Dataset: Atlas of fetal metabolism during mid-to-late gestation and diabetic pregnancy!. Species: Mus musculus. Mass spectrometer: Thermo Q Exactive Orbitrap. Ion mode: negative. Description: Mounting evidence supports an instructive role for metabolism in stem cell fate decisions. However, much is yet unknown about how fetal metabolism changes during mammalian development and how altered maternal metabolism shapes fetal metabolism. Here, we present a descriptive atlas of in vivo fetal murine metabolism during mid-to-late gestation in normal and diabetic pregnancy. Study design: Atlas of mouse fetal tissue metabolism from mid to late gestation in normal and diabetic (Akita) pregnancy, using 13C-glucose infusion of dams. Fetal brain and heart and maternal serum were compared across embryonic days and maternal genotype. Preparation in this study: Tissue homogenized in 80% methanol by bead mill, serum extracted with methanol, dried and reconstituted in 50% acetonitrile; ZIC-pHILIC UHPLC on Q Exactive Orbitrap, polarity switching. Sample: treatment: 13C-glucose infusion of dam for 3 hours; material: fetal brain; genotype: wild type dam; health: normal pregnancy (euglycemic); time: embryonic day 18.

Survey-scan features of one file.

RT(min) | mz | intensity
5.38 | 159.0276 | 1.9e5
5.38 | 212.9993 | 7.5e4
5.38 | 106.9417 | 6.6e4
5.38 | 371.9714 | 6.2e4
5.38 | 391.0293 | 4.9e4
5.38 | 103.9181 | 4.8e4
5.38 | 363.0715 | 3.7e4
5.38 | 405.0251 | 3.0e4
5.38 | 217.0136 | 2.9e4
5.38 | 182.8952 | 2.4e4
5.38 | 295.9922 | 2.0e4
5.38 | 274.9999 | 1.9e4
5.38 | 252.9919 | 1.9e4
5.38 | 450.9443 | 1.6e4
5.38 | 219.0751 | 1.5e4
5.38 | 157.0595 | 1.3e4
5.38 | 176.0307 | 1.3e4
5.38 | 390.0330 | 1.3e4
5.43 | 99.0066 | 2.0e5
5.43 | 146.0800 | 1.8e5
5.43 | 190.9875 | 1.1e5
5.43 | 191.0452 | 1.1e5
5.43 | 222.0960 | 1.1e5
5.43 | 191.0265 | 1.0e5
5.43 | 191.0083 | 9.9e4
5.43 | 191.0247 | 8.1e4
5.43 | 129.0327 | 6.0e4
5.43 | 277.0224 | 3.8e4
5.43 | 158.0197 | 3.4e4
5.43 | 364.9818 | 3.3e4
5.43 | 185.0411 | 3.1e4
5.43 | 125.0334 | 2.9e4
5.43 | 414.1221 | 2.8e4
5.43 | 171.0391 | 2.8e4
5.43 | 264.0580 | 2.7e4
5.43 | 351.0536 | 1.9e4
5.43 | 392.1639 | 1.5e4
5.43 | 453.1621 | 1.4e4
5.48 | 343.0502 | 1.2e5
5.48 | 129.0007 | 6.2e4
5.48 | 236.0578 | 4.8e4
5.48 | 129.0120 | 4.2e4
5.48 | 191.0057 | 4.1e4
5.48 | 187.0950 | 4.0e4
5.48 | 116.0731 | 3.4e4
5.48 | 190.9996 | 3.4e4
5.48 | 279.0963 | 3.1e4
5.48 | 443.1038 | 2.9e4
5.48 | 261.0038 | 2.7e4
5.48 | 152.0210 | 2.6e4
5.48 | 188.9372 | 2.5e4
5.48 | 191.0317 | 2.5e4
5.48 | 369.0573 | 2.4e4
5.48 | 81.0439 | 2.3e4
5.48 | 129.0110 | 2.2e4
5.48 | 351.0683 | 2.1e4
5.48 | 250.1426 | 1.9e4
5.48 | 110.0339 | 1.9e4
5.48 | 221.0579 | 1.7e4
5.48 | 365.0807 | 1.5e4
5.48 | 250.9843 | 1.4e4
5.48 | 163.0812 | 1.1e4
5.54 | 250.0699 | 1.7e5
5.54 | 435.0855 | 1.3e5
5.54 | 115.0015 | 9.7e4
5.54 | 116.0554 | 7.7e4
5.54 | 412.1061 | 3.9e4
5.54 | 433.1903 | 3.3e4
5.54 | 116.0844 | 3.2e4
5.54 | 116.0754 | 2.2e4
5.54 | 280.1027 | 2.1e4
5.54 | 166.9551 | 2.0e4
5.54 | 290.0268 | 1.7e4
5.54 | 243.0730 | 1.7e4
5.54 | 74.9919 | 1.6e4
5.54 | 243.0180 | 1.4e4
5.60 | 265.0421 | 8.7e4
5.60 | 148.0607 | 6.3e4
5.60 | 175.0704 | 5.3e4
5.60 | 376.1152 | 5.0e4
5.60 | 171.0754 | 4.6e4
5.60 | 454.1462 | 4.3e4
5.60 | 158.0438 | 3.3e4
5.60 | 395.0925 | 3.3e4
5.60 | 362.1111 | 2.9e4
5.60 | 487.1275 | 2.6e4
5.60 | 345.0195 | 2.6e4
5.60 | 190.9814 | 2.5e4
5.60 | 308.0964 | 2.4e4
5.60 | 223.0260 | 2.2e4
5.60 | 305.0788 | 2.1e4
5.60 | 151.0439 | 2.0e4
5.65 | 143.9134 | 8.4e4
5.65 | 302.1333 | 4.5e4
5.65 | 182.9286 | 3.6e4
5.65 | 417.0753 | 3.1e4
5.65 | 327.0419 | 2.6e4
5.65 | 192.0858 | 2.5e4
5.65 | 305.0342 | 2.0e4
5.65 | 216.0126 | 1.8e4
5.65 | 220.9342 | 1.6e4
5.65 | 116.0362 | 1.3e4
5.70 | 233.0757 | 1.3e5
5.70 | 784.1436 | 9.2e4
5.70 | 194.9037 | 7.1e4
5.70 | 143.0440 | 6.5e4
5.70 | 184.9665 | 5.4e4
5.70 | 425.1017 | 5.3e4
5.70 | 116.0561 | 5.3e4
5.70 | 150.0399 | 3.6e4
5.70 | 191.0883 | 3.0e4
5.70 | 371.0801 | 2.7e4
5.70 | 384.0937 | 2.2e4
5.70 | 194.9890 | 2.0e4
5.70 | 455.0935 | 1.9e4
5.70 | 140.9759 | 1.9e4
5.70 | 325.0396 | 1.7e4
5.70 | 134.9708 | 1.7e4
5.70 | 336.1174 | 1.6e4
5.70 | 355.0949 | 1.5e4
5.70 | 138.9393 | 1.3e4
5.76 | 116.9264 | 1.2e5
5.76 | 105.0173 | 1.2e5
5.76 | 96.9755 | 7.0e4
5.76 | 391.5680 | 4.8e4
5.76 | 360.1020 | 2.5e4
5.76 | 156.0645 | 2.4e4
5.76 | 341.0696 | 2.0e4
5.81 | 149.0433 | 2.0e5
5.81 | 165.0746 | 1.7e5
5.81 | 365.0331 | 9.7e4
5.81 | 232.9225 | 3.3e4
5.81 | 114.0491 | 2.9e4
5.81 | 283.0762 | 2.2e4
5.86 | 242.0389 | 8.9e4
5.86 | 413.1330 | 7.0e4
5.86 | 114.0397 | 6.9e4
5.86 | 218.0284 | 5.5e4
5.86 | 347.0229 | 4.6e4
5.86 | 232.0629 | 4.2e4
5.86 | 205.0806 | 4.2e4
5.86 | 296.0712 | 4.1e4
5.86 | 145.0597 | 4.0e4
5.86 | 334.0993 | 3.6e4
5.86 | 184.9516 | 3.3e4
5.86 | 253.0292 | 2.9e4
5.86 | 127.9969 | 2.7e4
5.86 | 246.1074 | 2.5e4
5.86 | 423.0859 | 2.3e4
5.86 | 342.1310 | 1.9e4
5.86 | 363.0179 | 1.5e4
5.91 | 381.0280 | 1.3e5
5.91 | 293.9948 | 1.2e5
5.91 | 187.1065 | 1.2e5
5.91 | 182.9895 | 1.2e5
5.91 | 254.0317 | 1.1e5
5.91 | 236.0027 | 9.9e4
5.91 | 222.0418 | 9.8e4
5.91 | 182.9944 | 9.3e4
5.91 | 305.0602 | 7.1e4
5.91 | 212.0210 | 6.6e4
5.91 | 429.1477 | 6.0e4
5.91 | 414.1485 | 5.3e4
5.91 | 138.0208 | 4.6e4
5.91 | 390.9782 | 4.1e4
5.91 | 177.0385 | 4.1e4
5.91 | 240.0525 | 3.7e4
5.91 | 401.1531 | 3.4e4
5.91 | 184.9876 | 3.4e4
5.91 | 377.1532 | 3.2e4
5.91 | 329.1214 | 2.7e4
5.91 | 306.0553 | 2.7e4
5.91 | 162.0386 | 2.6e4
5.91 | 414.0680 | 2.3e4
5.91 | 379.0124 | 2.0e4
5.91 | 427.0829 | 1.9e4
5.91 | 320.0596 | 1.8e4
5.91 | 166.0293 | 1.7e4
5.97 | 594.2054 | 2.0e5
5.97 | 270.0632 | 1.5e5
5.97 | 586.1737 | 1.5e5
5.97 | 405.1010 | 1.4e5
5.97 | 252.1068 | 1.2e5
5.97 | 180.0727 | 8.3e4
5.97 | 184.0591 | 8.1e4
5.97 | 312.1176 | 7.7e4
5.97 | 226.0368 | 7.5e4
5.97 | 117.0641 | 7.4e4
5.97 | 371.1066 | 7.3e4
5.97 | 180.0711 | 6.1e4
5.97 | 392.0569 | 6.0e4
5.97 | 216.0853 | 5.5e4
5.97 | 218.0202 | 5.0e4
5.97 | 135.0215 | 4.7e4
5.97 | 602.2368 | 4.2e4
5.97 | 217.1172 | 4.1e4
5.97 | 336.8957 | 3.9e4
5.97 | 180.0751 | 3.5e4
5.97 | 241.0919 | 2.8e4
5.97 | 174.0751 | 2.8e4
5.97 | 406.8990 | 2.8e4
5.97 | 421.0751 | 2.6e4
5.97 | 323.0702 | 2.6e4
5.97 | 305.0090 | 2.5e4
5.97 | 166.0157 | 2.4e4
5.97 | 215.1016 | 2.2e4
5.97 | 118.0673 | 2.1e4
5.97 | 244.1168 | 2.1e4
5.97 | 229.0695 | 1.5e4
6.02 | 399.0932 | 2.1e5
6.02 | 239.0015 | 1.8e5
6.02 | 334.9887 | 1.7e5
6.02 | 132.0281 | 1.6e5
6.02 | 316.9781 | 1.4e5
6.02 | 135.0443 | 9.0e4
6.02 | 369.0956 | 8.5e4
6.02 | 163.0378 | 8.5e4
6.02 | 167.0110 | 7.9e4
6.02 | 114.0401 | 6.7e4
6.02 | 351.0712 | 6.5e4
6.02 | 333.0094 | 5.9e4
6.02 | 332.1325 | 5.2e4
6.02 | 277.0841 | 4.3e4
6.02 | 238.0051 | 4.1e4
6.02 | 181.0613 | 3.8e4
6.02 | 315.9818 | 3.6e4
6.02 | 220.0804 | 3.5e4
6.02 | 283.0659 | 3.5e4
6.02 | 333.9925 | 3.4e4
6.02 | 184.9502 | 3.3e4
6.02 | 235.9514 | 3.3e4
6.02 | 232.0916 | 3.3e4
6.02 | 115.0510 | 2.9e4
6.02 | 152.5324 | 2.9e4
6.02 | 335.0398 | 2.9e4
6.02 | 370.0663 | 2.8e4
6.02 | 178.0524 | 2.7e4
6.02 | 313.0018 | 2.6e4
6.02 | 394.0719 | 2.6e4
6.02 | 201.0856 | 2.6e4
6.02 | 380.0250 | 2.4e4
6.02 | 119.0481 | 2.3e4
6.02 | 338.0833 | 2.3e4
6.02 | 320.0726 | 2.0e4
6.02 | 113.0587 | 1.7e4
6.02 | 308.0551 | 1.5e4
6.02 | 197.9554 | 1.4e4
6.07 | 252.0638 | 1.7e5
6.07 | 211.0371 | 1.4e5
6.07 | 273.0265 | 1.1e5
6.07 | 182.9366 | 1.0e5
6.07 | 308.9927 | 9.6e4
6.07 | 180.0380 | 8.0e4
6.07 | 294.0853 | 7.8e4
6.07 | 180.0568 | 6.8e4
6.07 | 282.0821 | 6.5e4
6.07 | 159.0753 | 5.7e4
6.07 | 279.0506 | 5.5e4
6.07 | 378.1012 | 4.4e4
6.07 | 290.0858 | 4.1e4
6.07 | 331.0677 | 3.5e4
6.07 | 311.1129 | 3.2e4
6.07 | 184.9333 | 3.0e4
6.07 | 207.0320 | 3.0e4
6.07 | 356.1170 | 2.3e4
6.07 | 324.0545 | 2.2e4
6.07 | 170.0801 | 2.1e4
6.07 | 86.0228 | 1.8e4
6.07 | 398.0541 | 1.8e4
6.12 | 522.2410 | 1.4e5
6.12 | 309.0439 | 1.3e5
6.12 | 544.2231 | 1.0e5
6.12 | 175.0226 | 6.6e4
6.12 | 141.0647 | 6.5e4
6.12 | 356.0627 | 5.4e4
6.12 | 182.9790 | 3.7e4
6.12 | 330.0642 | 3.3e4
6.12 | 159.0388 | 3.3e4
6.12 | 144.0644 | 2.4e4
6.12 | 236.0219 | 2.3e4
6.12 | 271.0656 | 2.1e4
6.12 | 338.0523 | 2.0e4
6.12 | 160.0229 | 1.9e4
6.18 | 245.1121 | 1.2e5
6.18 | 363.1509 | 9.7e4
6.18 | 362.0998 | 7.3e4
6.18 | 227.1014 | 7.1e4
6.18 | 339.1894 | 5.5e4
6.18 | 552.2547 | 5.4e4
6.18 | 193.0334 | 4.3e4
6.18 | 238.0482 | 3.8e4
6.18 | 160.0592 | 2.8e4
6.18 | 236.0754 | 1.7e4
6.23 | 103.0017 | 2.0e5
6.23 | 355.0490 | 1.1e5
6.23 | 182.9870 | 1.0e5
6.23 | 135.0099 | 7.6e4
6.23 | 347.1068 | 5.9e4
6.23 | 502.2729 | 5.2e4
6.23 | 361.1225 | 3.3e4
6.23 | 120.0645 | 2.5e4
6.23 | 352.1219 | 1.9e4
6.28 | 133.0121 | 2.2e5
6.28 | 220.1168 | 1.5e5
6.28 | 73.0277 | 1.3e5
6.28 | 365.1171 | 9.0e4
6.28 | 182.9553 | 8.9e4
6.28 | 99.0431 | 7.3e4
6.28 | 160.0956 | 6.9e4
6.28 | 262.1276 | 6.9e4
6.28 | 327.1567 | 6.4e4
6.28 | 326.0700 | 6.0e4
6.28 | 203.1017 | 6.0e4
6.28 | 185.0045 | 5.5e4
6.28 | 154.0156 | 5.4e4
6.28 | 178.1064 | 3.6e4
6.28 | 206.1009 | 3.3e4
6.28 | 204.0856 | 2.8e4
6.28 | 383.2001 | 2.5e4
6.28 | 161.0546 | 2.5e4
6.28 | 287.1015 | 1.7e4
6.33 | 383.1107 | 1.3e5
6.33 | 158.1164 | 9.8e4
6.33 | 141.0147 | 7.9e4
6.33 | 315.0906 | 7.6e4
6.33 | 437.0664 | 7.1e4
6.33 | 345.1009 | 5.7e4
6.33 | 341.0346 | 4.6e4
6.33 | 325.0383 | 4.0e4
6.33 | 144.1009 | 3.8e4
6.33 | 167.0423 | 3.4e4
6.33 | 191.0538 | 3.2e4
6.33 | 406.1450 | 2.8e4
6.33 | 403.0248 | 2.7e4
6.33 | 94.9911 | 2.6e4
6.33 | 195.0727 | 2.5e4
6.33 | 167.0129 | 2.4e4
6.33 | 353.0868 | 2.2e4
6.33 | 350.1063 | 1.8e4
6.33 | 296.1326 | 1.7e4
6.39 | 323.0765 | 8.5e4
6.39 | 413.0682 | 7.5e4
6.39 | 455.0768 | 5.5e4
6.39 | 331.0504 | 5.2e4
6.39 | 168.0162 | 5.0e4
6.39 | 90.9694 | 4.9e4
6.39 | 267.0231 | 4.0e4
6.39 | 197.0201 | 3.5e4
6.39 | 322.0796 | 3.0e4
6.39 | 349.0543 | 2.5e4
6.39 | 379.0264 | 2.4e4
6.39 | 332.1225 | 1.8e4
6.39 | 178.0699 | 1.6e4
6.39 | 396.1126 | 1.6e4
6.39 | 166.0305 | 1.4e4
6.44 | 142.9150 | 8.9e4
6.44 | 252.9333 | 8.7e4
6.44 | 140.9171 | 8.3e4
6.44 | 254.9311 | 7.0e4
6.44 | 357.0295 | 5.2e4
6.44 | 282.1172 | 4.2e4
6.44 | 182.8963 | 3.6e4
6.44 | 456.1269 | 2.9e4
6.44 | 374.0560 | 2.2e4
6.44 | 166.9961 | 2.2e4
6.44 | 435.0505 | 2.1e4
6.44 | 347.0822 | 1.9e4
6.44 | 205.1576 | 1.9e4
6.44 | 183.0224 | 1.4e4
6.49 | 80.9149 | 1.9e5
6.49 | 307.0646 | 1.7e5
6.49 | 78.9170 | 1.6e5
6.49 | 134.8925 | 1.3e5
6.49 | 258.9802 | 1.3e5
6.49 | 377.0556 | 1.2e5
6.49 | 146.0800 | 1.2e5
6.49 | 174.0385 | 9.2e4
6.49 | 198.0693 | 8.9e4
6.49 | 333.0661 | 8.2e4
6.49 | 271.9578 | 7.5e4
6.49 | 257.0758 | 7.3e4
6.49 | 269.9598 | 7.1e4
6.49 | 246.9450 | 6.6e4
6.49 | 248.9431 | 6.5e4
6.49 | 257.8170 | 4.8e4
6.49 | 125.0335 | 3.1e4
6.49 | 252.0527 | 2.9e4
6.49 | 202.9954 | 2.7e4
6.49 | 256.0572 | 2.5e4
6.49 | 378.0946 | 1.9e4
6.49 | 263.9880 | 1.7e4
6.49 | 284.1231 | 1.7e4
6.49 | 236.1715 | 1.4e4
6.55 | 293.0524 | 1.1e5
6.55 | 218.0408 | 9.7e4
6.55 | 226.9586 | 6.3e4
6.55 | 302.9994 | 5.6e4
6.55 | 254.8799 | 5.6e4
6.55 | 96.9575 | 4.6e4
6.55 | 224.9774 | 4.4e4
